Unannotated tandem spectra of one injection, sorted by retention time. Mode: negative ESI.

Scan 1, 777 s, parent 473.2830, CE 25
97.477 27
101.835 6
103.428 5
165.379 6
209.813 5
328.015 6
473.282 100

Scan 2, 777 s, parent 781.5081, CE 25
103.919 79
112.067 20
115.919 26
149.904 29
152.904 20
158.975 29
175.920 38
386.156 19
394.022 17
469.278 51
497.273 24
689.502 26
735.501 39
781.513 100

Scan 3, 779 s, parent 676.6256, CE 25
112.988 86
125.955 100
334.046 98
391.142 91
632.538 96

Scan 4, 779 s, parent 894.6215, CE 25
80.915 21
83.023 4
83.980 3
140.011 3
281.249 100
351.402 4
365.344 27
826.637 28
894.627 11

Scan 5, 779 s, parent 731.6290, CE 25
80.915 31
83.023 51
84.007 100
575.471 53
575.550 43
678.441 28

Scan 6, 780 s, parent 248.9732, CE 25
112.984 4
248.973 100

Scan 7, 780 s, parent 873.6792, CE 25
78.957 56
101.853 33
152.995 72
213.981 36
258.256 40
281.247 46
330.386 41
367.358 55
368.362 100
396.241 38
447.705 38
503.349 40
504.356 47
786.613 78

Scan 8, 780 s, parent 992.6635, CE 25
112.984 100
180.972 7

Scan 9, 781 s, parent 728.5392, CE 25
78.917 9
78.921 4
80.091 2
80.915 100
233.234 2
281.250 4
320.180 2
661.856 2

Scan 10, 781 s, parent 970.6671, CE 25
99.924 3
100.932 32
113.050 1
115.919 100
116.927 2
158.975 89
160.892 2
173.019 1
458.489 1
605.243 1

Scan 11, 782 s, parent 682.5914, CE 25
81.148 20
92.384 24
97.477 100
165.396 21
230.498 26
429.388 24

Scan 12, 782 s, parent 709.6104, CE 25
87.007 98
93.921 70
103.088 80
251.188 76
258.760 78
372.796 100
464.479 70
531.035 90

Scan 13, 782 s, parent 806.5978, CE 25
100.932 35
115.919 100
138.003 4
158.974 88
179.981 4
193.804 4
234.055 4
310.888 4
439.397 4

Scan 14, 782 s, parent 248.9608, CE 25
112.984 100

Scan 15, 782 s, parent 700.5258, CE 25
78.917 100
230.217 4
281.249 4
348.020 3
380.891 3
417.495 3

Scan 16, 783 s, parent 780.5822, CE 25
100.932 31
115.919 100
158.975 79
206.031 2

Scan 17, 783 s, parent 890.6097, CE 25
78.917 100
145.129 1
225.867 1
299.352 1
316.843 1
446.988 1
519.693 1
686.195 1
786.813 1

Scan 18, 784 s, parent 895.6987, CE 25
80.915 53
83.024 89
84.008 95
89.022 47
101.023 53
113.023 28
119.034 30
281.249 93
282.253 55
446.293 21
481.142 19
648.634 90
810.682 100
827.638 51

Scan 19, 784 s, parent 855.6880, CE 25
93.539 17
97.478 100
102.199 17
229.909 24
420.277 18
782.865 20

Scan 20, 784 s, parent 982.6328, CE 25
102.956 100
112.984 9
170.943 7
362.940 4
433.849 4
471.917 4
553.513 4
575.532 7
575.605 4
870.520 4

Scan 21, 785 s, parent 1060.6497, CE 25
112.984 100
180.973 8
218.993 7
270.818 5
316.801 6
512.930 7
537.643 7
798.362 7
860.196 9

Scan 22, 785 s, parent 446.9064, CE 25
80.716 6
97.480 7
118.377 7
132.970 8
136.404 7
151.655 7
162.633 7
174.955 100
242.944 40
271.450 7

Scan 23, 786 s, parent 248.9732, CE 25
112.984 3
248.973 100

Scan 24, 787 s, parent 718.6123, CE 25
147.132 8
153.079 10
175.211 8
242.944 19
330.012 9
422.171 11
446.243 10
459.507 9
672.630 41
682.635 100
718.610 13

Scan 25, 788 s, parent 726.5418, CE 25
78.917 100
247.075 1
280.771 2
348.266 1
556.388 2
582.434 2
602.243 2

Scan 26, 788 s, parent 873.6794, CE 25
99.952 43
104.064 46
152.995 65
164.871 43
230.203 46
310.932 47
322.728 47
367.361 71
368.359 53
427.817 56
492.781 55
726.081 56
786.605 100
813.676 93

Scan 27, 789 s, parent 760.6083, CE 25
97.477 18
99.017 5
101.897 6
112.984 100
115.550 6
126.277 6
133.279 5

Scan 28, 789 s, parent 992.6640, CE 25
112.984 100
173.031 11
398.670 11
939.097 10

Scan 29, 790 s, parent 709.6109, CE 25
186.046 92
200.915 86
280.884 93
304.987 95
324.745 88
346.699 96
553.107 100

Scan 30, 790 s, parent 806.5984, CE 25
100.932 29
115.919 100
158.975 87
192.866 3
221.811 2
472.138 3
529.342 3
641.063 3

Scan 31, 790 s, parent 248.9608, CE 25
112.984 100

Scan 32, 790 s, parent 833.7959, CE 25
83.129 36
97.475 91
97.482 100
101.838 35
115.920 53
119.749 34
161.563 38
179.864 42
244.356 45
281.249 46
350.597 39

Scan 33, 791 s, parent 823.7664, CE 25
98.977 27
470.941 26
471.039 31
549.263 27
575.469 100

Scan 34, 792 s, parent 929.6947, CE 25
112.984 100
126.979 7
231.996 8
286.812 7
462.154 8

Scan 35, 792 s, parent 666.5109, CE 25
78.957 21
152.995 29
241.217 100
249.807 14
288.293 32
377.211 54
395.222 18
451.429 19
575.445 47
666.508 33

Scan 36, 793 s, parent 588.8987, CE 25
112.984 100
133.554 18
248.961 60

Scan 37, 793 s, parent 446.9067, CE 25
82.154 11
87.353 10
87.449 12
97.475 26
97.481 29
103.266 10
124.665 11
174.955 100
242.943 25
273.410 11
338.121 12

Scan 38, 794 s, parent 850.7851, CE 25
135.149 24
136.016 23
235.176 23
253.751 23
303.233 100
367.358 35
574.218 23
813.691 25

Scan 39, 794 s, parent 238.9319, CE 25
86.078 5
102.956 100
112.984 8
129.071 5
195.139 10

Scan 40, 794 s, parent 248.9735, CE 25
112.984 2
248.973 100

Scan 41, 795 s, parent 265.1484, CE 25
89.218 6
96.958 7
97.478 14
104.525 5
146.014 6
148.530 6
198.453 6
265.148 100

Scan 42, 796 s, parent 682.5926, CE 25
97.475 80
97.481 100
99.467 40
134.126 40
367.463 40
501.697 46
512.240 54

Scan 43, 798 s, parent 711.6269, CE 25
110.033 67
117.150 67
123.165 81
134.955 71
181.916 91
200.959 100
553.058 98
672.889 89

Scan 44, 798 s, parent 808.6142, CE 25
78.937 2
87.990 2
99.924 2
100.932 42
115.920 100
116.927 3
156.020 2
158.975 93
266.979 2
543.446 2
548.595 2

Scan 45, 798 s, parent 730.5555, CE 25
78.917 8
80.915 100
102.955 2
113.152 2
162.907 1
381.776 1
466.516 1
495.540 1
612.467 2

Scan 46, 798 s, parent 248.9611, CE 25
112.984 100

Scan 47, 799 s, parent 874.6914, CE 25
124.865 95
147.123 100
249.072 97
302.350 86
318.874 89
463.673 84

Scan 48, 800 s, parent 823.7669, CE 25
223.044 86
230.175 100
347.681 98
715.612 95

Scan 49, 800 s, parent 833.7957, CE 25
88.063 62
275.092 70
281.250 100
605.399 77

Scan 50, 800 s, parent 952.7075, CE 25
112.984 100
192.023 14
254.212 12
283.704 11
905.166 13

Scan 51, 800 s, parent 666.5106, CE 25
78.957 21
152.995 35
223.139 13
241.217 100
288.292 28
377.210 43
666.510 17

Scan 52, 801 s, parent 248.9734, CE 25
112.984 3
248.973 100

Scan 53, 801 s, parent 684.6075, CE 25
97.477 100
111.465 20
230.009 29
335.714 22
344.896 23

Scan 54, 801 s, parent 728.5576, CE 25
78.917 100
80.915 2
94.206 2
97.476 3
97.482 4
191.890 2
338.530 2
473.584 2

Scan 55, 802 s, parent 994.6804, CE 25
112.984 100
180.972 8
401.825 2
575.505 5
957.717 2
982.754 2

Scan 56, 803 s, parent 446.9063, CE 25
169.189 8
174.955 100
214.874 8
242.944 37

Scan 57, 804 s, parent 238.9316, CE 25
102.955 100
112.984 9
183.024 3
195.138 6

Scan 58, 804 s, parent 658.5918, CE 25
262.939 75
279.174 81
296.992 83
334.859 75
524.424 82
539.581 100
610.387 88

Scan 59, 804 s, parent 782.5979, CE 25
100.932 30
115.919 100
158.975 93
238.930 6
264.208 5
306.921 6
470.401 5
563.691 5
570.333 5

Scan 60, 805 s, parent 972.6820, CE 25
100.932 35
112.984 2
115.919 100
116.927 2
158.975 98
302.277 2
513.792 2
585.068 2
609.959 2
862.873 3

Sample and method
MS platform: Thermo Q Exactive Orbitrap
Sample: run type: pooled QC; method: negative ion mode; chromatography: Reversed phase; ACQUITY UPLC CSH C18 (150 x 2.1mm,1.7um); sample source: Renal cancer cells (RCC4) Factor Value[Ion; material: Renal cancer cells (RCC4)
Project: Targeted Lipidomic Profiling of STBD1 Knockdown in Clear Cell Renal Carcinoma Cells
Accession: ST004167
